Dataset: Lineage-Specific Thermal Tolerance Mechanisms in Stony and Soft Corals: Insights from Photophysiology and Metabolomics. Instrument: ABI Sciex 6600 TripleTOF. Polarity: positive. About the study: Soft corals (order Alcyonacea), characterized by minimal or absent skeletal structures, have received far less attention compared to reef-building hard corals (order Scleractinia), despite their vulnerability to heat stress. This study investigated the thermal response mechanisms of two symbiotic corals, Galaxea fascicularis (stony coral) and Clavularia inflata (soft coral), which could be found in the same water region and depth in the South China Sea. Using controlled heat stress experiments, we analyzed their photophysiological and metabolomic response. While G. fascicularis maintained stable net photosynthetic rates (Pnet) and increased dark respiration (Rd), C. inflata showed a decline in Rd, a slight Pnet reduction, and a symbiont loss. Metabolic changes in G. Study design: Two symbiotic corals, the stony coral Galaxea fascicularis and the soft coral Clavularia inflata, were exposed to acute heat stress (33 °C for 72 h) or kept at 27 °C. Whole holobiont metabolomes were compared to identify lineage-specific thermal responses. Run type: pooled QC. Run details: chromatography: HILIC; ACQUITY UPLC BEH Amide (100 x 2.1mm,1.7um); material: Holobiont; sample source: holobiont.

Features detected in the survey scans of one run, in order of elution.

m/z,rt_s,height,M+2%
335.222,85,6.3e6,-
528.209,85,1.3e6,-
317.211,85,8.8e6,-
972.568,85,8.2e6,-
684.578,85,7.8e6,-
299.201,85,3.3e6,-
175.087,85,2.4e6,-
316.321,85,1.9e6,-
682.563,85,1.8e6,-
96.956,85,1.8e6,-
415.135,85,1.8e6,-
980.542,85,1.7e6,-
591.261,85,1.3e6,-
974.582,86,9.0e6,24
534.400,86,1.2e6,-
97.068,86,1.1e6,-
469.193,86,1.1e6,-
572.504,87,1.6e7,8
566.401,87,5.4e6,-
752.563,87,5.1e6,-
949.571,87,4.6e6,-
951.586,87,2.0e6,-
289.180,87,1.5e6,-
229.082,87,1.4e6,-
342.138,87,1.2e6,-
283.129,87,1.1e6,-
482.395,87,1.1e6,-
257.226,87,1.1e6,-
734.557,87,1.4e7,14
554.493,87,5.3e6,-
774.549,87,5.0e6,-
973.572,87,4.7e6,-
280.264,87,2.6e6,-
635.467,87,2.2e6,-
556.382,87,1.8e6,-
977.524,87,1.7e6,-
357.156,87,1.6e6,-
131.086,87,1.3e6,-
954.556,87,1.3e6,-
652.254,87,1.2e6,-
